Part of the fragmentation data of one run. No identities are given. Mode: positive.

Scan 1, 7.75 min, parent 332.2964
[105.0698, 7] | [120.0816, 10] | [126.0900, 9] | [151.0611, 6] | [159.1131, 6] | [180.9261, 9] | [194.1580, 8] | [222.1892, 6] | [236.8847, 7] | [272.8713, 7] | [306.1245, 7] | [313.3297, 8] | [330.2877, 14] | [332.2959, 100]

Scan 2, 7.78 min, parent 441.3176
[81.0715, 7] | [239.1749, 8] | [287.0404, 7] | [291.2169, 7] | [297.2858, 9] | [321.3089, 6] | [336.3103, 7] | [383.2559, 6] | [384.3246, 8] | [438.4650, 6] | [438.5048, 6] | [439.3414, 11] | [439.5131, 10] | [441.3201, 100]

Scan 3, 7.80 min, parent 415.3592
[83.0848, 3] | [97.1030, 3] | [123.0824, 3] | [151.0752, 100] | [152.0794, 8] | [191.1080, 14] | [192.1118, 3] | [205.1236, 11] | [415.3548, 6]

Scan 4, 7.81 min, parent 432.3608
[98.9856, 11] | [150.0669, 5] | [151.0747, 22] | [152.0770, 7] | [165.0970, 4] | [191.1049, 13] | [414.3506, 100] | [415.3531, 34] | [416.3556, 6] | [432.3609, 12]

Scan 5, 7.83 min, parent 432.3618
[98.9846, 34] | [109.1050, 4] | [125.1321, 5] | [133.0807, 4] | [150.0676, 5] | [151.0760, 60] | [152.0804, 5] | [166.0859, 6] | [191.1055, 12] | [283.2647, 5] | [414.3499, 100] | [415.3526, 25] | [430.2872, 5] | [432.3582, 12]

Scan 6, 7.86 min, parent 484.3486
[173.1536, 12] | [199.1550, 6] | [206.1166, 23] | [208.1304, 6] | [214.1548, 6] | [220.1351, 7] | [281.2052, 6] | [312.3085, 6] | [339.3079, 9] | [464.2768, 8] | [481.3528, 7] | [482.3040, 12] | [482.4002, 100] | [482.8134, 7]

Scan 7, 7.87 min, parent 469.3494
[83.0893, 3] | [87.0413, 4] | [111.0817, 3] | [123.1154, 5] | [155.0125, 3] | [191.1754, 4] | [295.2254, 3] | [346.3233, 4] | [349.3213, 3] | [396.0717, 3] | [466.3228, 6] | [466.5386, 12] | [467.5372, 9] | [469.3510, 100]

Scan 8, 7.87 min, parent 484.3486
[175.7893, 7] | [206.1160, 14] | [207.1232, 6] | [210.1171, 6] | [220.1343, 10] | [221.1431, 7] | [272.1782, 6] | [298.0481, 6] | [324.3692, 6] | [341.3074, 7] | [361.3139, 6] | [377.2060, 6] | [464.3596, 6] | [482.3978, 100]

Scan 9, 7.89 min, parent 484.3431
[89.0569, 13] | [96.0936, 10] | [101.0968, 14] | [133.0845, 11] | [133.0984, 12] | [194.1183, 17] | [232.1212, 9] | [290.2922, 9] | [311.2932, 46] | [312.3056, 13] | [375.2191, 9] | [447.2963, 9] | [482.3454, 11] | [482.3994, 100]

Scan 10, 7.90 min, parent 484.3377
[81.0294, 7] | [108.0686, 5] | [115.1122, 9] | [173.1529, 7] | [194.1164, 7] | [206.1217, 9] | [272.1996, 5] | [311.2949, 52] | [312.2913, 8] | [333.1892, 5] | [435.3871, 6] | [474.2533, 5] | [481.3939, 5] | [482.3999, 100]

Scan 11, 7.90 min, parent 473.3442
[80.0523, 6] | [85.1020, 8] | [89.0612, 28] | [115.1117, 9] | [124.0662, 5] | [133.0840, 25] | [175.1378, 7] | [233.1750, 7] | [283.2669, 6] | [311.2956, 100] | [312.3002, 6] | [324.3268, 12] | [470.3795, 11] | [471.3344, 23]

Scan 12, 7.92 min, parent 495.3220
[79.0539, 10] | [93.0703, 7] | [133.0822, 19] | [155.0117, 7] | [155.0989, 8] | [183.0977, 7] | [186.0884, 6] | [199.1298, 8] | [272.1880, 8] | [311.2930, 27] | [432.3566, 7] | [435.3648, 9] | [492.3015, 10] | [495.3275, 100]

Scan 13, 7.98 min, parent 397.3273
[98.9845, 7] | [119.0929, 9] | [125.0983, 11] | [132.1030, 22] | [163.1543, 10] | [169.0316, 9] | [193.1959, 6] | [202.1728, 6] | [283.1569, 6] | [323.3382, 8] | [335.2932, 5] | [352.3525, 5] | [354.2956, 5] | [397.3274, 100]

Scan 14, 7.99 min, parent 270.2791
[83.0861, 3] | [95.0844, 4] | [151.1449, 4] | [233.2228, 2] | [270.2810, 100]

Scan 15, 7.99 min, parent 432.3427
[98.9840, 40] | [120.0814, 93] | [121.0813, 5] | [121.1011, 4] | [150.0646, 4] | [166.0473, 6] | [166.0855, 100] | [167.0898, 7] | [177.1106, 4] | [283.2542, 5] | [311.2941, 29] | [430.3406, 6] | [430.7977, 5] | [432.3480, 26]

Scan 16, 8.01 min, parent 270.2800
[85.1008, 9] | [111.1182, 5] | [153.1226, 5] | [170.1955, 3] | [243.1198, 3] | [270.2825, 100]

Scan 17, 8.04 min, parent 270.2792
[83.0845, 7] | [95.0851, 5] | [126.1288, 8] | [135.1137, 5] | [156.1384, 7] | [252.2772, 13] | [253.2708, 7] | [270.2810, 100]

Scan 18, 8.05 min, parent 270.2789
[84.0822, 6] | [85.1046, 9] | [97.1024, 8] | [109.1020, 10] | [161.1271, 6] | [244.9831, 10] | [270.2759, 100]

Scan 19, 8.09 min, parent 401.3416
[109.1042, 6] | [143.0886, 8] | [145.1033, 6] | [151.0923, 6] | [161.1326, 6] | [163.1568, 10] | [175.1103, 8] | [188.1388, 7] | [283.2675, 7] | [341.2837, 6] | [342.3307, 10] | [383.3380, 10] | [399.2716, 8] | [401.3450, 100]

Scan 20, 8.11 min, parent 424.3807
[86.0967, 73] | [89.0564, 9] | [95.0867, 22] | [109.1035, 17] | [125.0968, 9] | [132.1023, 100] | [133.0998, 9] | [163.1503, 9] | [247.2416, 13] | [377.2797, 8] | [377.3311, 8] | [385.3083, 8] | [406.3781, 21] | [409.3716, 8]

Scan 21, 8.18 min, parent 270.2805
[84.0786, 4] | [85.1023, 3] | [97.1034, 3] | [111.1162, 2] | [193.1147, 3] | [224.1282, 2] | [252.2680, 2] | [270.2781, 100]

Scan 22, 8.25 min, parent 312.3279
[83.0845, 3] | [85.1016, 3] | [111.1136, 3] | [131.0845, 3] | [164.0704, 2] | [187.1305, 2] | [213.2412, 3] | [215.1170, 2] | [250.1809, 2] | [268.0608, 3] | [275.2724, 2] | [309.2179, 2] | [310.3164, 3] | [312.3268, 100]

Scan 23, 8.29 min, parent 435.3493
[98.9830, 100] | [116.9930, 14] | [152.0692, 8] | [194.9928, 4] | [247.0181, 3] | [264.2721, 3] | [267.1722, 6] | [312.2907, 3] | [317.3235, 5] | [433.2950, 5]

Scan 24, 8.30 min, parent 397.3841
[86.0998, 13] | [87.1021, 9] | [118.0818, 9] | [147.1159, 24] | [243.2105, 11] | [255.2170, 15] | [281.1934, 9] | [289.2965, 14] | [299.1550, 8] | [300.1693, 8] | [312.2900, 9] | [395.3287, 13] | [395.3773, 18] | [397.3854, 100]

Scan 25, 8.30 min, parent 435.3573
[98.9844, 100] | [116.9933, 10] | [152.0691, 8] | [267.1780, 5] | [268.1703, 4] | [287.2814, 3] | [433.2964, 3]

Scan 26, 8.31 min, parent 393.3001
[85.0962, 6] | [89.0583, 4] | [95.0886, 5] | [107.0869, 5] | [117.0923, 5] | [149.0228, 9] | [150.0240, 6] | [192.1179, 5] | [296.2104, 4] | [298.1026, 5] | [313.7878, 4] | [340.9542, 5] | [391.3018, 23] | [393.3044, 100]

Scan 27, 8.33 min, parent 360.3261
[98.0552, 6] | [107.0865, 4] | [110.0661, 7] | [149.0225, 6] | [188.1393, 7] | [189.1671, 6] | [289.2389, 6] | [290.2459, 4] | [313.1424, 5] | [358.3304, 12] | [360.3304, 100]

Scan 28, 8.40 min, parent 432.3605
[98.9841, 76] | [109.1042, 9] | [116.9948, 19] | [135.0793, 10] | [151.0741, 22] | [152.0807, 27] | [162.0716, 9] | [164.0829, 40] | [165.0878, 12] | [189.0912, 11] | [191.1067, 100] | [192.1084, 12] | [203.1073, 11] | [432.3548, 76]

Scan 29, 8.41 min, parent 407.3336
[98.1010, 9] | [98.9848, 100] | [107.0670, 9] | [108.0260, 16] | [114.1444, 15] | [114.9487, 10] | [131.9695, 10] | [149.0205, 10] | [234.2390, 10] | [240.1475, 10] | [241.1940, 10] | [389.3308, 8] | [405.3122, 34] | [407.3352, 49]

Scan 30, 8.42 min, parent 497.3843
[87.0420, 8] | [97.1023, 11] | [98.9848, 33] | [109.1000, 9] | [111.1153, 8] | [118.0968, 6] | [317.3277, 7] | [319.3380, 7] | [377.3160, 6] | [494.4010, 8] | [494.5653, 100] | [495.3599, 10] | [495.5683, 48] | [497.3801, 58]

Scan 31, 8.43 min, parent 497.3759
[86.1040, 5] | [98.9836, 42] | [116.9963, 6] | [145.0929, 6] | [149.1378, 7] | [179.1836, 7] | [267.1764, 6] | [353.6802, 5] | [377.2094, 6] | [433.2201, 7] | [477.4566, 7] | [478.0070, 6] | [494.5674, 100] | [495.5684, 42]

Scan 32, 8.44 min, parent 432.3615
[98.9837, 87] | [109.0990, 4] | [116.9935, 18] | [151.0753, 19] | [152.0848, 8] | [153.0860, 6] | [164.0834, 28] | [189.0963, 8] | [190.0957, 6] | [191.1066, 85] | [192.1129, 14] | [414.3469, 8] | [415.3567, 5] | [432.3587, 100]

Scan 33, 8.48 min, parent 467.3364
[110.0998, 5] | [121.1042, 6] | [123.1174, 5] | [167.1047, 6] | [202.1680, 6] | [212.0877, 6] | [239.1486, 7] | [240.1603, 5] | [301.0623, 8] | [311.2096, 6] | [407.3744, 6] | [447.3734, 7] | [465.3858, 9] | [467.3358, 100]

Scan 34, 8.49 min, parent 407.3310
[95.0866, 15] | [98.9846, 100] | [116.9930, 12] | [121.0985, 13] | [145.0635, 6] | [153.0915, 7] | [170.0851, 6] | [190.1039, 7] | [191.0880, 8] | [313.2553, 7] | [335.2325, 6] | [347.3518, 6] | [405.3138, 41] | [407.3303, 29]

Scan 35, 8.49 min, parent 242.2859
[85.1000, 14] | [172.9768, 2] | [173.0947, 3] | [205.1759, 2] | [242.2847, 100]

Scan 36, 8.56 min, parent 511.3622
[117.0887, 6] | [135.1041, 6] | [142.0251, 10] | [175.1320, 8] | [176.1443, 8] | [206.1204, 8] | [215.1600, 7] | [233.1751, 6] | [311.2935, 8] | [508.4080, 6] | [508.5466, 38] | [509.4321, 7] | [509.5495, 16] | [511.3616, 100]

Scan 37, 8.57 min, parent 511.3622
[99.0786, 6] | [108.0852, 8] | [117.0889, 8] | [142.0211, 8] | [170.0387, 4] | [185.1855, 5] | [256.2642, 7] | [283.2609, 7] | [327.1938, 6] | [508.4190, 4] | [508.5468, 23] | [509.2802, 5] | [509.5472, 15] | [511.3614, 100]

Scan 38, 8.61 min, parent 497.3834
[87.0431, 4] | [98.9820, 26] | [111.1166, 6] | [117.0852, 5] | [160.0773, 17] | [167.1839, 4] | [179.1827, 5] | [180.0887, 5] | [315.1752, 4] | [436.3747, 5] | [494.5689, 77] | [495.0697, 5] | [495.5697, 33] | [497.3843, 100]

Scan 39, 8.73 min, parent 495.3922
[85.1003, 8] | [98.9835, 100] | [120.0417, 3] | [157.1197, 4] | [175.1394, 3] | [267.1724, 15] | [331.1092, 4] | [435.3572, 17] | [475.1288, 3] | [493.2208, 3]

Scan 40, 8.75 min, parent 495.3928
[98.9837, 100] | [116.9927, 4] | [133.0873, 4] | [267.1723, 17] | [435.3619, 11] | [436.3651, 8] | [457.3414, 11]

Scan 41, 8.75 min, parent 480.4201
[98.9837, 100] | [184.1255, 5] | [194.1203, 17] | [195.1161, 4] | [203.1270, 6] | [206.1166, 6] | [211.2014, 5] | [267.1748, 14] | [268.1692, 5] | [309.3333, 6] | [419.2682, 5] | [435.3589, 5] | [436.3634, 10] | [477.4296, 5]

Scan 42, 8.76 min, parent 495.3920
[98.9839, 100] | [116.9964, 7] | [267.1722, 19] | [268.1740, 5] | [435.3586, 28] | [436.3634, 7] | [457.3431, 8]

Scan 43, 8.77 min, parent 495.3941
[98.9839, 100] | [116.9940, 7] | [267.1721, 22] | [435.3577, 24] | [436.3595, 4] | [437.3724, 3] | [457.3366, 6] | [493.5477, 4]

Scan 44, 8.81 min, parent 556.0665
[81.0300, 32] | [117.0896, 96] | [124.0867, 100] | [175.1325, 46] | [176.1403, 17] | [185.1149, 14] | [186.1242, 87] | [215.1463, 25] | [233.1722, 39] | [255.1540, 13] | [262.7124, 14] | [273.1834, 17] | [466.3504, 14] | [554.4228, 26]

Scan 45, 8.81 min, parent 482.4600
[87.0441, 37] | [133.0844, 24] | [194.1197, 20] | [206.1153, 45] | [252.2742, 23] | [264.2687, 100] | [265.2752, 18] | [282.2822, 50] | [435.4356, 16] | [436.3619, 17] | [464.4445, 73] | [466.4673, 19] | [480.4185, 17] | [480.5530, 28]

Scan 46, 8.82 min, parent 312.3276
[96.0766, 5] | [112.1120, 6] | [193.1940, 6] | [295.2170, 7] | [310.2762, 9] | [310.3319, 6] | [312.3233, 100]

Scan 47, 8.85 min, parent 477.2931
[98.9840, 100] | [116.9937, 10] | [267.1717, 13] | [435.3594, 15] | [436.3627, 3]

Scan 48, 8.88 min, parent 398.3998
[99.1151, 6] | [119.0851, 6] | [199.0781, 5] | [207.2114, 8] | [231.0815, 9] | [287.2011, 4] | [311.2946, 4] | [346.3521, 4] | [380.3908, 13] | [381.3817, 8] | [395.7032, 4] | [396.3321, 5] | [396.4822, 7] | [398.4011, 100]

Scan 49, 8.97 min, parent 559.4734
[87.0405, 14] | [117.0917, 13] | [124.0878, 41] | [189.1703, 8] | [273.2461, 9] | [279.2368, 13] | [319.2645, 10] | [523.4455, 17] | [541.4642, 16] | [556.3687, 8] | [556.4437, 9] | [557.4052, 14] | [557.4593, 33] | [559.4753, 100]

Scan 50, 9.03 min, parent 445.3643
[85.0991, 20] | [97.0978, 22] | [135.1163, 16] | [137.0665, 21] | [139.0738, 40] | [151.1495, 23] | [163.1509, 29] | [202.1059, 19] | [305.2325, 21] | [307.3030, 42] | [427.3497, 23] | [443.3028, 52] | [443.3416, 41] | [445.3612, 100]

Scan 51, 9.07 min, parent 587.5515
[108.0900, 7] | [117.0888, 26] | [132.0318, 5] | [189.1368, 6] | [213.0526, 4] | [228.1723, 5] | [229.1573, 6] | [233.1719, 8] | [373.2754, 4] | [475.1569, 5] | [475.1925, 6] | [558.0162, 8] | [586.0424, 5] | [587.5485, 100]

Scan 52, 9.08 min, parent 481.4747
[87.0451, 19] | [98.9833, 42] | [136.1178, 16] | [194.1192, 23] | [196.1334, 15] | [206.1189, 72] | [226.2157, 81] | [253.0544, 14] | [282.2762, 33] | [283.2844, 25] | [299.3052, 23] | [464.3078, 13] | [479.3232, 21] | [481.4766, 100]

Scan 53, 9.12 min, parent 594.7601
[81.0303, 16] | [87.0426, 23] | [115.0769, 14] | [117.0891, 57] | [133.0870, 14] | [175.1333, 100] | [186.1289, 28] | [215.1422, 18] | [233.1754, 27] | [235.1802, 25] | [291.2095, 14] | [310.3162, 40] | [311.3166, 31] | [327.3359, 25]

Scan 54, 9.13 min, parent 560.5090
[87.0424, 8] | [117.0898, 9] | [124.0854, 52] | [262.2553, 26] | [263.2575, 10] | [264.2697, 20] | [281.2947, 11] | [282.2785, 74] | [309.3296, 17] | [310.3108, 100] | [515.3201, 8] | [542.4957, 34] | [543.4983, 23] | [544.4952, 10]

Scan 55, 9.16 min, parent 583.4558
[77.0620, 2] | [99.0820, 2] | [117.0910, 3] | [146.1097, 2] | [161.1348, 2] | [164.1405, 2] | [175.1297, 2] | [300.2909, 2] | [558.0045, 2] | [564.1265, 2] | [580.4944, 2] | [580.5390, 3] | [581.4291, 2] | [583.4545, 100]

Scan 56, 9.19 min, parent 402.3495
[121.0677, 1] | [136.0511, 5] | [137.0596, 18] | [138.0666, 8] | [139.0740, 1] | [149.0614, 1] | [150.0688, 3] | [163.0747, 2] | [164.0780, 1] | [177.0909, 14] | [178.0966, 1] | [191.1076, 2] | [400.3617, 1] | [402.3498, 100]

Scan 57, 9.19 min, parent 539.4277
[117.0901, 6] | [198.9109, 4] | [200.1575, 4] | [254.2470, 3] | [264.2676, 3] | [282.2798, 25] | [283.2788, 4] | [299.3037, 5] | [311.2949, 4] | [524.4911, 3] | [536.6227, 3] | [537.2581, 3] | [537.5333, 19] | [539.4314, 100]

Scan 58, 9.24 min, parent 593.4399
[81.0287, 13] | [87.0445, 26] | [99.0798, 12] | [108.0842, 9] | [115.0730, 10] | [117.0916, 100] | [175.1346, 41] | [186.1234, 33] | [215.1461, 12] | [233.1709, 44] | [255.1511, 9] | [291.2188, 15] | [310.3081, 22] | [328.3348, 10]

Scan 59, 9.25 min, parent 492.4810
[81.0260, 5] | [98.9843, 100] | [116.9984, 6] | [185.1534, 6] | [194.1185, 7] | [264.2691, 23] | [267.1743, 26] | [270.3234, 5] | [435.3517, 10] | [447.2861, 5] | [453.3349, 12] | [454.1118, 5] | [489.4222, 5] | [492.4830, 7]

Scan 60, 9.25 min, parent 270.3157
[138.0991, 5] | [147.0918, 4] | [149.1396, 4] | [158.1592, 5] | [194.1559, 5] | [205.1177, 4] | [270.3169, 100]

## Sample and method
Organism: Homo sapiens
Acquired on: maXis impact HD
Run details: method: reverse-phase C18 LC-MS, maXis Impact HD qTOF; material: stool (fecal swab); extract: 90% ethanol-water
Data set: American Gut Phase 1 - Metabolomics
